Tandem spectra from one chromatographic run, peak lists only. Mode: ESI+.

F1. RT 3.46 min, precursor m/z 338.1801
197.0610   6%; 221.1222   5%;
233.0944   15%; 267.1818   12%;
275.0536   100%; 293.1120   68%;
303.3080   18%; 306.1648   9%;
320.2221   13%; 321.2404   49%

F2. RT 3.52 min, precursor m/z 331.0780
93.0233   6%; 98.9839   100%;
128.9540   11%; 191.0401   12%;
202.9142   5%; 242.9018   5%;
257.0692   6%

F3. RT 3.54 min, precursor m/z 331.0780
174.9307   5%; 190.9885   7%;
193.0622   4%; 252.9838   100%;
255.0161   34%; 273.2397   4%;
286.0317   4%; 286.9780   11%;
313.2317   29%

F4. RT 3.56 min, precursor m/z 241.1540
105.0808   4%; 121.0408   6%;
125.0899   9%; 149.0376   5%;
167.1373   5%; 168.9884   4%;
177.1611   4%; 195.0163   9%;
196.1001   24%; 199.0857   7%;
205.1706   36%; 209.9111   5%;
213.1062   5%; 223.0930   100%

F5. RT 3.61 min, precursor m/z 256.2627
88.0775   9%; 114.0542   7%;
147.1096   9%; 157.1718   11%;
175.9093   7%; 185.1651   15%;
196.1041   9%; 200.1361   20%;
211.0949   9%; 212.1321   7%;
220.1595   7%; 224.1158   9%;
238.1514   100%; 239.1965   44%

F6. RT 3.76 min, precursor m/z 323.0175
137.0692   7%; 183.0988   4%;
208.8961   11%; 210.9830   22%;
212.9329   5%; 260.1024   7%;
263.1982   4%; 265.0370   7%;
287.9391   8%; 291.1131   11%;
305.0578   100%; 306.1790   6%

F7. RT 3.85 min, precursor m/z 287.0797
171.1560   5%; 177.0263   100%;
210.0847   6%; 224.8879   4%;
227.0547   12%; 229.2493   5%;
242.1856   12%; 255.1589   12%;
269.2130   14%; 270.2030   5%

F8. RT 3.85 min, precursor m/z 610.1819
149.0443   17%; 167.0551   5%;
221.0834   30%; 239.0939   12%;
281.0492   11%; 285.0085   26%;
299.0605   18%; 344.9747   5%;
355.0684   100%; 400.9830   10%;
415.0356   9%; 418.9943   7%

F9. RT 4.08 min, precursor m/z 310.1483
223.1744   7%; 233.1335   9%;
247.1649   8%; 265.2118   11%;
274.1768   4%; 275.2291   36%;
278.0673   6%; 292.2050   100%;
293.1582   95%

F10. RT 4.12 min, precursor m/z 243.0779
197.0017   6%; 198.0280   7%;
207.9828   7%; 223.9784   22%;
224.9959   100%; 225.9855   24%

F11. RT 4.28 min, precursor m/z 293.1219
137.0154   41%; 171.1045   4%;
193.1403   47%; 202.2037   7%;
222.2691   4%; 249.1215   15%;
250.1050   5%; 258.1430   10%;
265.2026   5%; 275.1443   100%;
276.1789   32%

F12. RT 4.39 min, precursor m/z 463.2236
220.9743   7%; 250.0592   5%;
254.1731   5%; 265.1292   5%;
331.1139   6%; 352.2701   13%;
400.0009   22%; 405.2777   15%;
418.1859   10%; 419.1721   5%;
427.1919   7%; 445.1944   100%;
446.2310   42%; 454.0645   8%

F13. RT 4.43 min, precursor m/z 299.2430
123.1442   18%; 167.1409   8%;
168.1290   8%; 199.0561   13%;
211.1588   8%; 239.2198   16%;
243.2284   12%; 253.1957   21%;
255.0904   34%; 267.1936   42%;
268.0562   13%; 271.1147   16%;
281.1131   100%; 282.1257   41%

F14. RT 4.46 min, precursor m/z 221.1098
102.9484   17%; 109.1131   18%;
132.0995   10%; 141.0461   14%;
157.1277   9%; 161.1774   19%;
161.9486   9%; 163.2031   10%;
173.1391   12%; 175.0423   5%;
203.0948   100%; 204.1194   30%;
205.1624   6%

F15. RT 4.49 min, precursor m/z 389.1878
221.0483   12%; 308.2005   1%;
331.3123   2%; 344.2614   2%;
345.1363   1%; 357.2751   1%;
371.0970   18%; 372.2065   1%;
389.1826   100%

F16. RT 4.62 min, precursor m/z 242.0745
111.0276   6%; 178.9792   6%;
197.0207   6%; 206.9746   12%;
224.0249   38%; 225.0276   100%

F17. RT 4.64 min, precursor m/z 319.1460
102.1040   14%; 207.1749   8%;
208.9617   19%; 216.0959   10%;
221.0678   10%; 257.1860   8%;
258.2923   6%; 259.1778   12%;
274.2946   9%; 275.1726   6%;
283.1416   10%; 287.1476   8%;
301.1798   100%; 302.1538   14%

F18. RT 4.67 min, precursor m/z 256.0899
197.1010   4%; 207.0489   9%;
211.0262   18%; 219.7869   10%;
224.0081   7%; 225.0212   24%;
237.0994   25%; 238.0497   100%;
239.1538   5%

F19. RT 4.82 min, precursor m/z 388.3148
233.0306   41%; 304.1436   9%;
312.0603   15%; 318.9618   7%;
325.2375   22%; 328.7635   8%;
330.2836   100%; 343.0588   44%;
343.9498   13%; 350.1608   13%;
351.9449   24%; 356.2864   10%;
370.1550   67%; 371.2289   23%

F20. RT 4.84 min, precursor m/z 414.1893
261.2781   5%; 269.1687   5%;
270.2000   5%; 351.2454   5%;
369.2772   15%; 396.2317   22%;
397.2771   98%; 405.8176   6%;
414.1889   100%

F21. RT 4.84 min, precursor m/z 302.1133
123.1164   41%; 231.0616   100%;
284.1629   83%

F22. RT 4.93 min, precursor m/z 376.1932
212.1901   9%; 213.2100   11%;
233.0114   9%; 235.0716   100%;
236.1319   22%; 291.1372   16%;
294.2906   8%; 295.3035   13%;
313.2801   32%; 318.0449   10%;
331.2115   30%; 341.1849   9%;
358.1858   61%; 359.1611   82%

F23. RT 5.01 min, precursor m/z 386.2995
185.1703   10%; 196.0666   9%;
256.0934   11%; 261.0896   7%;
274.0791   13%; 301.1467   12%;
323.2255   34%; 327.9480   44%;
341.1265   56%; 350.1642   53%;
354.2495   13%; 368.2905   100%;
369.2161   29%; 370.1692   7%

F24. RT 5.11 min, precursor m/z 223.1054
123.1134   5%; 163.0337   18%;
166.0130   8%; 177.2180   23%;
178.9889   13%; 187.0522   14%;
195.0897   9%; 205.0687   100%;
206.1692   36%; 207.1254   23%

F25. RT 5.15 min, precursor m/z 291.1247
158.9648   10%; 206.1107   5%;
220.0882   4%; 233.1132   73%;
234.1534   4%; 256.2451   8%;
273.1323   100%; 274.1516   47%

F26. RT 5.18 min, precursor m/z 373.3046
151.0748   8%; 154.1221   5%;
171.1486   10%; 202.0411   6%;
204.0564   24%; 233.0831   100%;
290.0932   13%; 356.1404   5%;
357.1712   10%

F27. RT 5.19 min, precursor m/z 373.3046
173.1147   11%; 187.0913   37%;
202.0427   11%; 223.0825   14%;
227.1529   11%; 233.0337   89%;
290.1199   100%; 310.3350   20%;
313.1836   18%; 328.1687   60%;
341.1462   11%; 355.3208   86%;
356.1607   90%; 357.0242   25%

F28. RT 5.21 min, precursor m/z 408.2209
345.1670   6%; 363.2181   11%;
389.3761   7%; 390.2422   100%;
391.1888   24%

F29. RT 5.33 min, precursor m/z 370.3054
224.1348   6%; 240.1258   8%;
241.1119   7%; 242.1853   15%;
284.7890   7%; 307.1414   41%;
312.1167   6%; 324.2104   9%;
325.2230   43%; 328.1416   18%;
334.3127   6%; 338.2575   22%;
352.2566   100%; 353.2899   20%

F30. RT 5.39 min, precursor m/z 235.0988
133.0961   6%; 139.9862   25%;
151.9750   70%; 170.1271   21%;
175.1098   14%; 189.2226   33%;
193.0374   7%; 199.2367   20%;
204.0633   21%; 206.0385   100%;
207.1381   24%; 216.0493   11%;
217.1061   98%; 218.1387   31%

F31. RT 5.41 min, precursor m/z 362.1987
157.1597   8%; 159.1462   4%;
206.0532   11%; 279.0806   100%;
344.3322   6%; 345.1536   91%

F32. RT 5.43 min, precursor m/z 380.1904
195.2507   7%; 236.0880   17%;
252.2031   8%; 280.1480   8%;
295.0773   10%; 303.1603   10%;
306.2547   12%; 313.2135   7%;
335.3029   13%; 336.0411   8%;
337.1801   8%; 348.2310   10%;
362.2353   100%; 363.1562   64%

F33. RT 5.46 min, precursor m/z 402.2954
170.0961   6%; 206.0719   24%;
233.0831   63%; 385.1661   100%

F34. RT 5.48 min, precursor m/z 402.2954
233.0928   22%; 303.2379   6%;
304.1580   11%; 321.3396   8%;
339.2302   100%; 344.3289   15%;
357.1665   94%; 365.3170   5%;
366.2636   7%; 384.2510   25%;
385.2064   21%

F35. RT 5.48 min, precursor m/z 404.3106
149.0954   5%; 157.1330   9%;
158.1167   8%; 206.0721   11%;
218.0720   6%; 233.0831   39%;
235.0798   9%; 247.0986   59%;
248.0825   7%; 276.2318   4%;
321.1355   12%; 369.1714   11%;
386.1981   100%; 387.1577   9%

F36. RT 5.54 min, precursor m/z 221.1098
73.1031   10%; 117.0576   11%;
143.0334   4%; 147.0789   5%;
157.0880   11%; 161.0765   10%;
162.9348   10%; 175.0283   5%;
175.9196   14%; 179.2272   11%;
185.1488   18%; 193.1502   24%;
203.1378   100%; 204.1311   60%

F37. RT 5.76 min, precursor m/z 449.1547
146.0307   21%; 191.9130   22%;
206.0708   26%; 221.0819   24%;
221.1098   59%; 223.0999   40%;
224.0799   28%; 233.0833   60%;
235.0797   40%; 249.1129   68%;
319.1466   100%; 336.7416   20%;
337.0242   63%; 393.0834   90%

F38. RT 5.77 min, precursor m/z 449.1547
223.0060   7%; 235.0230   4%;
249.0676   9%; 305.1520   5%;
319.2215   8%; 364.0168   4%;
388.1476   5%; 391.1413   10%;
393.1555   59%; 413.2068   12%;
414.1931   13%; 430.6753   20%;
431.2902   100%; 432.2597   34%

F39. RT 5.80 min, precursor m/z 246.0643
124.0672   7%; 126.1603   7%;
130.9638   10%; 132.9303   9%;
150.0602   14%; 161.0658   13%;
169.1647   10%; 189.1153   21%;
200.0390   27%; 218.2495   16%;
227.2078   35%; 228.2166   54%;
229.1229   100%

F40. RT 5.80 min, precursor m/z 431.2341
98.9841   18%; 119.0853   1%;
130.0319   2%; 208.9526   3%;
210.9500   1%; 221.1103   20%;
431.2353   100%

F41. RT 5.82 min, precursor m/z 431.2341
208.8564   12%; 210.8823   6%;
221.0267   12%; 318.8801   51%;
320.8650   100%; 413.1893   14%

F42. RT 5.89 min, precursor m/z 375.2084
221.0875   55%; 293.2536   4%;
310.2321   9%; 357.1637   100%;
358.2098   15%

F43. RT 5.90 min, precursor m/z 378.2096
171.1264   8%; 173.1498   6%;
208.0674   10%; 249.1683   7%;
251.1059   17%; 293.1062   5%;
294.1277   21%; 295.1215   90%;
360.2442   30%; 361.2140   100%

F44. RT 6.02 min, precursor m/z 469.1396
168.1115   5%; 246.0171   100%;
369.2948   8%; 411.0613   5%;
451.2260   26%

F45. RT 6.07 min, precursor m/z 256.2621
111.0307   5%; 178.9666   5%;
200.1985   25%; 201.1097   7%;
208.9888   55%; 223.9545   5%;
238.0406   100%

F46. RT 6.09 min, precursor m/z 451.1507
224.0638   6%; 249.0962   5%;
265.1975   9%; 348.9580   7%;
365.9564   5%; 387.1588   7%;
391.2653   6%; 393.2191   21%;
393.9308   6%; 395.0870   26%;
415.2267   13%; 432.4045   7%;
433.2050   100%; 434.3457   8%

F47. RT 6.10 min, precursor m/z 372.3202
221.0915   15%; 242.2138   11%;
259.1919   23%; 260.1290   30%;
277.2616   12%; 291.3387   10%;
295.2282   29%; 296.2243   29%;
309.2450   20%; 327.1085   53%;
334.3129   16%; 354.2767   100%;
355.2527   38%; 356.0404   87%

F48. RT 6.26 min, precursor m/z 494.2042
393.1082   7%; 448.4928   6%;
449.1440   100%; 458.3931   4%;
461.3556   4%; 462.4115   5%;
475.3531   10%; 476.2690   22%;
477.3438   7%

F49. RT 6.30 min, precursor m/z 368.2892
95.0850   16%; 101.0610   21%;
141.0846   11%; 166.0755   24%;
180.0997   16%; 194.1143   100%;
210.1095   24%; 224.1254   43%;
254.1349   34%; 261.0661   34%;
263.7486   11%; 308.1124   13%;
316.2324   30%; 350.2296   20%

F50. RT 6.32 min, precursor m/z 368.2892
194.1521   35%; 210.0978   12%;
224.0818   39%; 238.1337   13%;
240.0849   14%; 268.1817   31%;
292.3434   14%; 305.1476   14%;
310.1756   19%; 323.1801   21%;
333.0888   22%; 336.2237   12%;
350.2227   100%; 351.2690   65%

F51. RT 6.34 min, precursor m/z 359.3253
185.1345   28%; 210.1100   24%;
211.1669   16%; 241.1761   5%;
271.0906   6%; 276.1573   5%;
277.2180   9%; 293.2241   20%;
294.3365   24%; 311.2200   18%;
312.2991   10%; 331.1417   60%;
341.1990   100%; 342.2493   74%

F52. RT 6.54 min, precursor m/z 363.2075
99.1280   22%; 149.0299   23%;
223.0693   8%; 235.0843   14%;
247.0850   100%; 249.0937   14%;
265.1562   13%; 304.6727   8%;
316.2360   47%; 318.2346   14%;
331.9445   28%; 335.0559   26%;
345.2249   72%; 346.2215   26%

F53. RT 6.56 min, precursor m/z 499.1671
260.0351   99%; 261.0493   7%;
262.0562   100%; 405.3580   4%;
481.3416   16%

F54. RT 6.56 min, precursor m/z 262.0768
139.1226   1%; 178.0202   28%;
196.0307   3%; 244.1685   2%;
262.0772   100%

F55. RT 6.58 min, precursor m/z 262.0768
176.0451   4%; 177.9979   100%;
231.0509   6%; 243.1564   10%;
244.1711   31%; 245.1062   15%

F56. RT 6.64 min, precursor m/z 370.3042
128.9530   8%; 316.2267   6%;
328.0802   28%; 334.2344   100%;
370.3087   6%

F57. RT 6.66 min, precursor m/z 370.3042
242.1294   5%; 266.1664   5%;
268.3122   4%; 294.1741   10%;
312.1167   18%; 325.2326   8%;
327.3032   7%; 328.1851   10%;
334.1981   100%; 335.1017   5%;
338.3206   7%; 352.2519   33%;
353.2624   9%; 354.2512   11%

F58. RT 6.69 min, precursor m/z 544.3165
221.0262   6%; 374.1555   10%;
526.2587   10%; 527.3797   100%

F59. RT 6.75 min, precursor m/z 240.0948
180.9926   5%; 208.9788   36%;
221.0278   12%; 222.0056   100%

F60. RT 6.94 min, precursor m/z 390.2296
185.1923   7%; 187.1673   6%;
206.1544   9%; 307.1562   70%;
372.1671   8%; 373.2423   100%

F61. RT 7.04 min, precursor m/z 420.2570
215.0727   49%; 343.1458   13%;
357.2401   7%; 375.1668   100%;
402.2105   15%; 403.3163   8%

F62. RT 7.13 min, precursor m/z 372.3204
129.0041   11%; 130.0867   7%;
146.9225   11%; 242.1684   11%;
259.2626   19%; 260.2501   46%;
308.6951   12%; 309.3378   44%;
327.2303   100%; 334.3212   21%;
336.3717   10%; 354.2349   30%;
355.1908   22%; 356.0609   64%

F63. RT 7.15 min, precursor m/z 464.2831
111.0725   10%; 113.0693   18%;
157.0486   18%; 171.0316   14%;
334.1119   40%; 376.2297   11%;
401.0361   17%; 404.2687   10%;
406.2104   10%; 419.2408   53%;
429.3725   13%; 432.2632   28%;
446.2368   100%; 447.3126   59%

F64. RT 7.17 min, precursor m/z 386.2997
247.0818   12%; 275.1843   14%;
276.1915   100%; 294.2877   32%;
305.2751   20%; 313.3864   11%;
323.2463   70%; 327.0143   9%;
328.0845   9%; 341.2703   90%;
350.1795   19%; 354.1854   14%;
368.2838   44%; 369.2212   36%

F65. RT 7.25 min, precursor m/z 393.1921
171.1484   5%; 222.0015   7%;
239.9746   49%; 357.1598   9%;
375.1361   100%; 376.0803   14%

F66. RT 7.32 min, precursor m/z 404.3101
140.0253   7%; 170.0957   10%;
182.1530   14%; 206.0722   39%;
265.2257   11%; 277.2151   8%;
304.1456   7%; 321.1720   98%;
355.1552   6%; 370.1913   14%;
372.1820   100%; 373.1884   8%;
386.2050   6%; 387.2142   50%

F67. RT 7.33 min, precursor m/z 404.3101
359.2069   100%; 372.2229   7%;
386.1422   6%; 387.2433   13%

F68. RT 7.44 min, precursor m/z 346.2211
113.0632   58%; 128.8881   6%;
172.1066   5%; 200.2178   16%;
239.1546   10%; 301.0904   100%;
304.2579   8%; 328.3096   30%;
329.2194   22%

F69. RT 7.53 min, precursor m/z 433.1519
208.8987   5%; 210.8972   7%;
215.0915   8%; 223.0574   8%;
244.9550   7%; 279.1756   22%;
318.9991   9%; 320.9198   100%;
322.8806   56%; 335.2477   5%;
377.0723   66%; 415.3193   22%

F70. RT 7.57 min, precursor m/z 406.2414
199.1365   7%; 208.0101   7%;
219.1553   6%; 265.1657   13%;
276.2020   27%; 321.0598   5%;
322.2032   10%; 323.0825   43%;
343.2069   100%; 361.2312   84%;
374.2864   7%; 387.2376   6%;
388.2085   69%; 389.2055   90%

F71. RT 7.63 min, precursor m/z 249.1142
131.0504   4%; 145.0548   6%;
152.9273   9%; 161.1709   10%;
171.0688   11%; 173.0938   5%;
189.0475   6%; 193.0927   13%;
203.1994   5%; 206.0522   9%;
217.0559   10%; 221.0475   8%;
231.1497   100%; 232.2014   7%

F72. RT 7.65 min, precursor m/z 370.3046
94.8575   5%; 106.8639   7%;
121.8818   4%; 128.9565   5%;
151.8573   5%; 165.1436   5%;
187.7953   5%; 328.0797   22%;
334.2338   100%; 348.3210   6%;
366.7397   4%

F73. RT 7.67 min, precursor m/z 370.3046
284.8900   4%; 307.3351   7%;
312.0996   9%; 325.2848   21%;
334.1900   100%; 352.2428   17%;
353.2399   9%

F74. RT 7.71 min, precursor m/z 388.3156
163.1477   23%; 246.9312   7%;
258.1776   7%; 278.2625   56%;
294.2996   6%; 296.2830   69%;
325.1854   17%; 330.0925   5%;
341.6539   7%; 343.1129   100%;
344.0658   5%; 352.1938   18%;
370.1458   30%; 371.2367   17%

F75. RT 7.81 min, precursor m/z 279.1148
137.0767   7%; 148.0801   10%;
163.1348   13%; 165.1890   11%;
177.2210   8%; 194.7917   10%;
204.9483   22%; 208.1215   17%;
209.1812   10%; 233.2899   9%;
243.1212   28%; 244.2934   12%;
261.2067   100%; 262.1407   80%

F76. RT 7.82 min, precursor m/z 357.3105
115.1403   10%; 172.1364   33%;
196.1694   12%; 212.2395   24%;
239.2599   22%; 245.0014   28%;
274.1632   23%; 289.1407   9%;
294.3195   48%; 297.2827   8%;
312.2149   100%; 321.2813   12%;
339.1928   98%; 340.2687   13%

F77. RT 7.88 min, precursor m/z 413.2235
221.0414   20%; 255.1933   14%;
269.2386   16%; 301.2934   6%;
327.9408   5%; 341.1604   5%;
350.2466   5%; 352.1938   5%;
353.0003   5%; 357.2380   6%;
368.2987   12%; 371.0999   6%;
395.2213   100%; 396.2621   9%

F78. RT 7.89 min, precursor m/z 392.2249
128.9530   2%; 149.0228   17%;
150.0261   9%; 167.0330   2%;
170.0971   2%; 208.0692   7%;
251.2113   2%; 263.1301   2%;
309.1528   32%; 334.2314   2%;
358.1724   2%; 374.1972   3%;
375.2003   15%; 392.2264   100%

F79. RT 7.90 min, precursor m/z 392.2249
113.0676   10%; 148.9387   22%;
150.0400   9%; 185.2169   9%;
262.1940   7%; 265.0620   9%;
279.2434   9%; 280.1902   24%;
309.1541   49%; 334.2008   9%;
347.2576   12%; 374.2105   43%;
375.1521   100%; 392.2234   62%

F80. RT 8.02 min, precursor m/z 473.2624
119.0850   11%; 128.9529   5%;
206.0705   8%; 221.1099   21%;
222.1123   17%; 233.0825   26%;
235.0806   18%; 344.1467   7%;
360.1469   19%; 361.1526   36%;
362.1483   11%; 377.2318   4%;
455.2476   12%; 473.2677   100%

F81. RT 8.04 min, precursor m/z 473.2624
223.0823   7%; 232.9052   5%;
235.0699   6%; 409.1408   5%;
413.3438   7%; 427.4641   13%;
441.1595   8%; 454.3642   13%;
455.2446   100%; 456.3424   12%

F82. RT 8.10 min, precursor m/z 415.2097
119.0368   100%; 126.9858   7%;
133.0263   6%; 247.0966   5%;
277.0461   8%; 279.2098   4%;
295.0815   26%; 397.2326   8%;
398.2291   4%

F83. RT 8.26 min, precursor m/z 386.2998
256.1012   8%; 276.2734   53%;
300.9778   10%; 305.1936   18%;
309.2537   9%; 323.2491   100%;
324.1141   11%; 326.1233   8%;
328.2304   19%; 341.1828   56%;
343.0156   9%; 354.3310   17%;
368.2969   53%; 369.7369   8%

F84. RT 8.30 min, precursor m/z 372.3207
128.9724   14%; 146.9913   17%;
242.1490   19%; 259.2280   38%;
260.1332   67%; 290.2000   11%;
309.2414   17%; 314.2084   10%;
327.1380   82%; 334.2653   65%;
336.3008   12%; 354.1772   43%;
355.1624   37%; 356.1101   100%

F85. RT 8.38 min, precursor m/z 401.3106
100.0749   24%; 125.0144   35%;
128.9537   35%; 179.0617   100%;
195.0621   24%; 206.0739   23%;
207.0574   28%; 233.0826   26%;
236.0834   43%; 268.0532   36%;
318.1255   34%; 365.3192   58%;
383.3276   87%; 384.1716   36%

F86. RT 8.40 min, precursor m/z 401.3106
195.0253   12%; 220.1277   6%;
235.0009   6%; 236.0920   35%;
268.0573   9%; 303.3328   5%;
327.0460   6%; 341.1887   5%;
355.2350   8%; 356.2020   8%;
365.3888   30%; 369.1965   9%;
383.2454   100%; 384.3949   12%

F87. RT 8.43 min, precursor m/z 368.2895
106.8642   17%; 109.0985   16%;
110.0625   19%; 128.9529   100%;
164.9306   27%; 176.0931   17%;
181.1023   20%; 232.2620   21%;
261.0678   22%; 327.0780   87%;
332.2168   41%

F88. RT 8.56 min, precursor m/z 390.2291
171.1368   10%; 184.1280   17%;
220.0455   90%; 234.0998   17%;
237.2729   100%; 293.1366   40%;
304.7810   17%; 335.0385   10%;
345.6976   20%; 352.1515   13%;
358.3595   23%; 359.1784   47%;
372.2953   34%; 373.1653   66%

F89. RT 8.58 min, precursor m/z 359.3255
216.1780   4%; 274.9487   4%;
276.1882   10%; 278.2735   7%;
296.2280   29%; 299.2311   6%;
314.3123   100%; 327.3142   8%;
341.2303   64%; 342.1795   22%

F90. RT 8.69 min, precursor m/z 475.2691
223.1136   11%; 303.2725   6%;
390.1871   7%; 391.0806   7%;
415.1627   8%; 416.4872   9%;
417.2441   10%; 430.4151   6%;
431.4567   8%; 439.2592   6%;
440.2992   10%; 443.2662   6%;
457.2200   100%; 458.1913   31%

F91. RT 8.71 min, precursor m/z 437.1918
210.9527   11%; 212.9131   8%;
229.1256   6%; 322.8577   64%;
324.8802   100%; 325.9306   8%;
326.9147   24%; 351.9825   9%;
384.3685   8%; 392.2598   37%;
401.3956   20%; 405.3192   26%;
419.3239   64%; 420.3781   23%

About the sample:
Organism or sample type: Mus musculus
Instrument: LTQ Orbitrap Velos
Preparation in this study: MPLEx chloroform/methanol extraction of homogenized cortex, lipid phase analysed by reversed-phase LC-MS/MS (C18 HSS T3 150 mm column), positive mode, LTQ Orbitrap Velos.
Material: brain cortex
Time: 2 days
Extract: MPLEx chloroform/methanol, lipid phase
Strain: C57BL/6J
Method: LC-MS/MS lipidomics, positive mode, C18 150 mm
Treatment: West Nile virus E218A mutant
Study: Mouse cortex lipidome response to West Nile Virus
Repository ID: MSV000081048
